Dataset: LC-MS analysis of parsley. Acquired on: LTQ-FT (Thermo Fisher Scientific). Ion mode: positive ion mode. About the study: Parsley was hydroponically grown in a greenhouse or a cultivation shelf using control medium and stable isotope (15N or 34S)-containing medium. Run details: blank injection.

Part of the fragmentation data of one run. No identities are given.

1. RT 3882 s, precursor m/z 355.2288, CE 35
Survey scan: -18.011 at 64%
peaks <- data.frame(mz_array = c(137.1013, 243.1505, 261.2435, 267.0593, 312.3010, 313.7805, 319.2890, 326.3962, 337.1575),
  intensity_array = c(4, 3, 3, 3, 2, 20, 4, 86, 100))

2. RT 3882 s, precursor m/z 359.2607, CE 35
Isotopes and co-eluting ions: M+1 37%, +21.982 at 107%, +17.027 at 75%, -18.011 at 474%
peaks <- data.frame(mz_array = c(101.9899, 106.1054, 286.3510, 296.3269, 312.6729, 313.7638, 315.3839, 341.3500),
  intensity_array = c(3, 5, 3, 9, 8, 2, 2, 100))

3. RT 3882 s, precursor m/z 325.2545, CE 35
peaks <- data.frame(mz_array = c(109.0971, 211.1947, 213.2102, 247.2128, 268.2777, 269.2736, 289.2544, 307.3082),
  intensity_array = c(3, 4, 3, 8, 37, 100, 2, 30))

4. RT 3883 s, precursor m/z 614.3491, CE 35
peaks <- data.frame(mz_array = c(307.1982, 411.4877, 508.1149, 525.5464, 568.1253, 569.4114, 571.3576, 596.0176, 596.7761, 597.5205),
  intensity_array = c(17, 26, 19, 16, 14, 23, 14, 100, 39, 20))

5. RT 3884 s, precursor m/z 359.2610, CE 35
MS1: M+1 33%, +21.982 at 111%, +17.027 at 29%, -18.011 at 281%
peaks <- data.frame(mz_array = c(105.9742, 251.2166, 265.1916, 313.3089, 314.3927, 317.9933, 323.3297, 341.3068, 342.2356),
  intensity_array = c(5, 3, 2, 3, 6, 3, 9, 100, 3))

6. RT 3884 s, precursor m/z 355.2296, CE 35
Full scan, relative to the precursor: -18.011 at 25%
peaks <- data.frame(mz_array = c(136.9782, 243.2995, 261.1822, 267.0399, 309.2935, 313.7767, 319.2909, 331.0914, 331.8659, 337.3774),
  intensity_array = c(5, 3, 4, 4, 3, 24, 6, 3, 3, 100))

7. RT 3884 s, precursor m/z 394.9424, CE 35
peaks <- data.frame(mz_array = c(158.9978, 199.0501, 297.3009, 323.2791, 348.2418, 349.1093, 359.3619, 366.3626, 376.3095, 377.3629),
  intensity_array = c(3, 2, 3, 5, 3, 3, 3, 3, 26, 100))

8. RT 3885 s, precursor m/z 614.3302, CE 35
peaks <- data.frame(mz_array = c(375.0450, 485.5414, 491.1411, 509.3354, 539.5877, 567.9672, 577.4629, 595.6458, 596.3334, 597.2980),
  intensity_array = c(29, 16, 16, 16, 33, 28, 27, 27, 100, 40))

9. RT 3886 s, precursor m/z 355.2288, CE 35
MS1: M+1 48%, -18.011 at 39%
peaks <- data.frame(mz_array = c(137.1373, 261.2172, 267.0613, 309.1603, 313.2116, 313.8775, 319.3167, 327.3932, 331.3518, 337.4069),
  intensity_array = c(6, 5, 3, 4, 5, 17, 8, 21, 5, 100))

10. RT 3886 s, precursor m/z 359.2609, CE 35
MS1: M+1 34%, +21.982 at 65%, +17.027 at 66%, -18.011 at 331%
peaks <- data.frame(mz_array = c(106.1041, 251.2485, 286.2944, 296.3354, 312.3323, 313.3697, 314.3335, 315.3846, 341.3361, 342.2519),
  intensity_array = c(6, 2, 2, 7, 6, 3, 9, 5, 100, 2))

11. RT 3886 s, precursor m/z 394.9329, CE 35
peaks <- data.frame(mz_array = c(161.1679, 239.2173, 241.1911, 310.8384, 335.2696, 349.2890, 353.4353, 359.4217, 377.3410),
  intensity_array = c(2, 4, 2, 2, 4, 3, 3, 3, 100))

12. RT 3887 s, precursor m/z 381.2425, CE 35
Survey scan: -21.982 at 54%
peaks <- data.frame(mz_array = c(209.1360, 305.1598, 321.1516, 335.0513, 339.4159, 340.0794, 353.3329, 360.4022, 362.3034, 363.2877),
  intensity_array = c(3, 4, 3, 12, 9, 6, 6, 6, 11, 100))

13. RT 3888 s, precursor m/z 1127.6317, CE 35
peaks <- data.frame(mz_array = c(382.2202, 784.1834, 818.6637, 844.1670, 982.0229, 1003.2949, 1083.0654, 1109.2783, 1117.7520, 1120.9850),
  intensity_array = c(42, 15, 16, 81, 16, 18, 67, 100, 43, 51))

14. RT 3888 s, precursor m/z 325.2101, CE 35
peaks <- data.frame(mz_array = c(212.1136, 213.1783, 268.2233, 269.2028, 289.2495, 307.2043),
  intensity_array = c(3, 2, 100, 78, 2, 22))

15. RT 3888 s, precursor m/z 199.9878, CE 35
peaks <- data.frame(mz_array = c(84.0601, 158.9190, 182.0837),
  intensity_array = c(2, 100, 3))

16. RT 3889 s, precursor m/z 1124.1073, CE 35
peaks <- data.frame(mz_array = c(890.4059, 990.3542, 992.2350, 996.4050, 997.9493, 1036.0439, 1047.2773, 1066.4025, 1093.7258, 1096.6687),
  intensity_array = c(100, 37, 66, 75, 35, 39, 36, 37, 48, 58))

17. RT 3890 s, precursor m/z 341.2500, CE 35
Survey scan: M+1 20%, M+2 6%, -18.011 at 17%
peaks <- data.frame(mz_array = c(109.0111, 121.0607, 135.1401, 149.1051, 161.0455, 247.3112, 305.3796, 312.3006, 323.3468, 341.2532),
  intensity_array = c(2, 3, 3, 3, 2, 6, 2, 3, 100, 3))

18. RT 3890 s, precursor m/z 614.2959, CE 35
peaks <- data.frame(mz_array = c(411.2364, 467.3207, 521.0085, 553.2932, 569.6175, 583.0499, 590.8960, 595.6288, 596.6804, 597.4941),
  intensity_array = c(17, 16, 21, 14, 22, 14, 19, 76, 100, 42))

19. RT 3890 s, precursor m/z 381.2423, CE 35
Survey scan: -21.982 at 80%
peaks <- data.frame(mz_array = c(293.2767, 321.1877, 323.2570, 338.9039, 340.0246, 345.2099, 360.2984, 362.3861, 363.3217, 372.4210),
  intensity_array = c(4, 7, 5, 6, 8, 4, 4, 15, 100, 3))

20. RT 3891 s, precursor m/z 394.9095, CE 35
peaks <- data.frame(mz_array = c(201.1659, 359.1529, 376.2946, 377.3445),
  intensity_array = c(3, 2, 29, 100))

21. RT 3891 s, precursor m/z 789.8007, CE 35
peaks <- data.frame(mz_array = c(226.2549, 697.9614, 719.8152, 735.4535, 743.7586, 747.0359, 752.9626, 767.6235, 771.0537, 772.3680),
  intensity_array = c(29, 21, 20, 31, 52, 28, 77, 35, 42, 100))

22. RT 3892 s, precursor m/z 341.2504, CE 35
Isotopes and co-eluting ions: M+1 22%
peaks <- data.frame(mz_array = c(109.0315, 121.0530, 135.0130, 147.0342, 160.9218, 217.0836, 305.2330, 312.3795, 323.2318),
  intensity_array = c(2, 2, 3, 2, 2, 2, 3, 3, 100))

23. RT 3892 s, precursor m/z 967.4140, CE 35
peaks <- data.frame(mz_array = c(655.7171, 768.9443, 808.8216, 877.6647, 888.4927, 894.5150, 922.7775, 924.6954, 928.4828, 949.0884),
  intensity_array = c(44, 81, 63, 47, 82, 70, 77, 88, 50, 100))

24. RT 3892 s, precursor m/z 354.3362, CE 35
peaks <- data.frame(mz_array = c(242.0725, 267.0411, 285.0010, 296.2919, 308.2272, 309.2969, 312.9569, 313.8797, 336.3328, 337.4054),
  intensity_array = c(5, 12, 5, 7, 6, 6, 46, 8, 100, 19))

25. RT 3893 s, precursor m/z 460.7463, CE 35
peaks <- data.frame(mz_array = c(220.7430, 397.3533, 414.2386, 415.1161, 416.6737, 417.4736, 424.3029, 442.2505, 443.2167, 446.1021),
  intensity_array = c(24, 22, 47, 24, 11, 11, 11, 100, 81, 10))

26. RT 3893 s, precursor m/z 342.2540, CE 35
peaks <- data.frame(mz_array = c(120.9773, 135.0391, 247.2722, 301.1842, 306.2564, 323.2543, 324.3557),
  intensity_array = c(3, 4, 4, 4, 2, 35, 100))

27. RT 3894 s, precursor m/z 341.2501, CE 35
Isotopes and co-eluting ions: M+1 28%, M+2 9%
peaks <- data.frame(mz_array = c(109.1146, 121.0932, 135.0835, 147.0035, 149.1649, 299.2196, 305.3481, 323.2793),
  intensity_array = c(2, 2, 4, 3, 2, 3, 3, 100))

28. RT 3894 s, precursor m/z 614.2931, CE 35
peaks <- data.frame(mz_array = c(357.1443, 510.4232, 555.3981, 566.3315, 567.7328, 578.3356, 589.8024, 596.0694, 596.9085, 597.5234),
  intensity_array = c(8, 8, 10, 14, 19, 11, 13, 100, 27, 16))

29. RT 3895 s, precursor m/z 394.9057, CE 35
peaks <- data.frame(mz_array = c(173.0262, 319.3200, 335.2541, 337.4022, 338.1248, 338.9896, 341.2567, 349.3406, 376.3497, 377.2826),
  intensity_array = c(2, 3, 5, 2, 2, 3, 4, 2, 18, 100))

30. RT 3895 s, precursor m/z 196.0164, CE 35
peaks <- data.frame(mz_array = c(111.0220, 135.1352, 138.0010, 139.0337, 151.1931, 151.9690, 154.9270, 172.8583, 177.1992, 178.0834),
  intensity_array = c(5, 15, 100, 20, 5, 8, 97, 8, 31, 28))
